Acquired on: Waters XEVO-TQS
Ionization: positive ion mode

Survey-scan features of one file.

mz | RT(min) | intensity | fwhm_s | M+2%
172.834 | 0.32 | 3.1e6 | 17 | -
242.987 | 0.50 | 3.5e6 | 36 | -
143.711 | 0.50 | 3.4e6 | 27 | -
166.114 | 0.55 | 3.8e6 | 27 | -
156.640 | 0.55 | 3.4e6 | 20 | -
304.948 | 0.60 | 3.7e6 | 22 | -
165.665 | 0.66 | 4.0e6 | 33 | -
305.140 | 0.66 | 3.7e6 | 23 | -
149.663 | 0.66 | 3.3e6 | 23 | -
164.961 | 0.71 | 4.2e6 | 23 | -
196.133 | 0.71 | 4.2e6 | 25 | -
361.659 | 0.71 | 3.9e6 | 22 | -
215.720 | 0.71 | 3.6e6 | 33 | -
142.878 | 0.76 | 3.9e6 | 39 | -
149.791 | 0.76 | 3.6e6 | 41 | -
184.676 | 0.76 | 3.5e6 | 32 | -
142.622 | 0.76 | 3.5e6 | 22 | -
59.988 | 0.76 | 3.4e6 | 35 | -
195.941 | 0.81 | 4.1e6 | 54 | -
305.076 | 0.81 | 4.0e6 | 22 | -
336.824 | 0.81 | 3.8e6 | 65 | -
123.676 | 0.81 | 3.8e6 | 13 | -
157.024 | 0.81 | 3.6e6 | 35 | -
117.915 | 0.81 | 3.5e6 | 19 | -
150.047 | 0.87 | 4.0e6 | 38 | -
165.089 | 0.87 | 4.0e6 | 22 | -
207.143 | 0.87 | 3.8e6 | 32 | -
159.009 | 0.87 | 3.8e6 | 39 | -
217.192 | 0.87 | 3.6e6 | 25 | -
278.640 | 0.87 | 3.5e6 | 38 | -
361.531 | 0.92 | 3.6e6 | 28 | -
149.983 | 0.97 | 4.3e6 | 25 | -
364.091 | 0.97 | 4.0e6 | 71 | -
252.845 | 1.02 | 4.4e6 | 28 | -
156.704 | 1.02 | 4.0e6 | 28 | -
212.199 | 1.02 | 3.3e6 | 32 | -
122.204 | 1.08 | 4.3e6 | 61 | -
336.952 | 1.08 | 4.3e6 | 35 | -
364.027 | 1.08 | 3.8e6 | 32 | -
210.087 | 1.13 | 3.7e6 | 25 | -
